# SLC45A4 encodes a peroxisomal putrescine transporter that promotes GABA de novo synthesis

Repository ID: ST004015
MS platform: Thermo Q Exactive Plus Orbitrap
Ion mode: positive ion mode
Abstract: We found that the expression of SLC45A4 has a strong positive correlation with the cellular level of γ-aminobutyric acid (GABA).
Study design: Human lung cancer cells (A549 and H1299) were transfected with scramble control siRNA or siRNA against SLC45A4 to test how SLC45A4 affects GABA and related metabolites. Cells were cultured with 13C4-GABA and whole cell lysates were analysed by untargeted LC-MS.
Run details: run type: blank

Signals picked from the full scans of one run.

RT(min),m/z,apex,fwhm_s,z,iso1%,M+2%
2.92,304.284,2.2e4,4,-,-,-
2.92,279.093,2.1e4,9,-,-,-
2.93,312.362,2.5e4,13,-,-,-
2.93,294.206,2.1e4,8,-,-,-
2.93,356.990,2.1e4,5,-,-,-
2.94,350.326,2.3e4,12,-,-,-
2.94,135.080,2.3e4,9,-,-,-
2.94,452.321,2.1e4,3,-,-,-
2.95,237.944,2.5e4,17,-,-,-
2.95,437.345,2.3e4,4,-,-,-
2.95,282.191,2.2e4,18,-,-,-
2.95,403.232,2.2e4,11,-,-,-
2.95,164.115,2.0e4,3,-,-,-
2.95,103.087,2.3e4,4,-,-,-
2.96,340.021,2.4e4,5,-,-,-
2.96,257.099,2.0e4,2,-,-,-
2.96,316.226,2.4e4,9,-,-,-
2.96,200.164,2.3e4,6,-,-,-
2.97,324.042,2.4e4,6,-,-,-
2.97,384.325,2.4e4,5,-,-,-
2.97,166.122,2.2e4,5,-,-,-
2.97,153.091,2.0e4,3,-,-,-
2.98,91.055,2.5e4,8,-,-,-
2.98,128.071,2.2e4,3,-,-,-
2.98,449.336,2.1e4,5,-,-,-
2.99,202.143,2.5e4,23,-,-,-
2.99,301.949,2.4e4,18,-,-,-
2.99,266.954,2.2e4,6,-,-,-
3.00,285.188,2.6e4,22,-,-,-
3.00,286.201,2.5e4,38,-,-,-
3.00,237.169,2.4e4,29,-,-,-
3.00,237.196,2.2e4,3,-,-,-
3.00,289.292,2.4e4,20,-,-,-
3.00,226.047,2.4e4,11,-,-,-
3.00,308.206,2.2e4,8,-,-,-
3.01,196.952,2.5e4,3,-,-,-
3.02,187.192,2.3e4,11,-,-,-
3.02,408.285,2.2e4,14,-,-,-
3.02,320.895,2.2e4,7,-,-,-
3.02,184.024,2.1e4,2,-,-,-
3.03,226.072,2.7e4,26,-,-,-
3.03,166.107,2.2e4,4,-,-,-
3.03,356.990,2.1e4,5,-,-,-
3.03,195.031,2.1e4,5,-,-,-
3.05,445.383,2.8e4,19,-,-,-
3.05,195.044,2.3e4,4,-,-,-
3.05,372.318,2.2e4,3,-,-,-
3.05,214.953,2.1e4,3,-,-,-
3.05,180.995,2.1e4,4,-,-,-
3.06,186.024,2.3e4,3,-,-,-
3.07,218.138,2.2e4,5,-,-,-
3.07,189.018,3.4e4,180,-,-,-
3.07,237.944,2.3e4,2,-,-,-
3.08,95.061,2.5e4,11,-,-,-
3.08,173.128,2.2e4,15,-,-,-
3.08,137.025,2.2e4,8,-,-,-
3.08,198.148,2.2e4,9,-,-,-
3.09,247.154,2.6e4,18,-,-,-
3.09,232.657,2.1e4,8,-,-,-
3.09,128.071,2.1e4,4,-,-,-
3.10,437.345,2.5e4,41,-,-,-
3.10,343.971,2.3e4,3,-,-,-
3.11,289.292,2.5e4,9,-,-,-
3.11,268.980,2.2e4,5,-,-,-
3.12,237.978,3.3e4,124,-,-,-
3.12,256.263,2.5e4,24,-,-,-
3.12,194.153,2.5e4,51,-,-,-
3.12,175.985,2.5e4,4,-,-,-
3.12,246.169,2.4e4,5,-,-,-
3.12,210.149,2.4e4,21,-,-,-
3.12,308.206,2.1e4,2,-,-,-
3.12,227.211,2.0e4,2,-,-,-
3.12,116.986,3.3e4,85,-,-,-
3.12,214.180,2.8e4,88,-,-,-
3.13,186.185,2.6e4,24,-,-,-
3.13,129.018,2.3e4,7,-,-,-
3.13,320.895,2.3e4,5,-,-,-
3.13,180.102,2.3e4,3,-,-,-
3.13,162.969,2.4e4,9,-,-,-
3.13,129.052,2.2e4,7,-,-,-
3.14,183.101,2.8e4,10,-,-,-
3.14,316.226,2.5e4,23,-,-,-
3.15,180.995,2.7e4,2,-,-,-
3.15,144.102,2.6e4,15,-,-,-
3.15,166.107,2.3e4,6,-,-,-
3.15,249.206,2.5e4,33,-,-,-
3.15,91.055,2.5e4,6,-,-,-
3.15,408.285,2.3e4,11,-,-,-
3.15,88.051,2.2e4,8,-,-,-
3.15,324.041,2.1e4,2,-,-,-
3.15,197.157,2.1e4,5,-,-,-
3.16,222.112,2.4e4,56,-,-,-
3.16,378.960,2.1e4,3,-,-,-
3.17,95.086,2.2e4,6,-,-,-
3.17,183.078,2.1e4,2,-,-,-
3.17,109.101,2.5e4,6,-,-,-
3.17,227.183,2.4e4,7,-,-,-
3.17,384.325,2.3e4,3,-,-,-
3.17,227.211,2.2e4,4,-,-,-
3.18,316.125,2.5e4,34,-,-,-
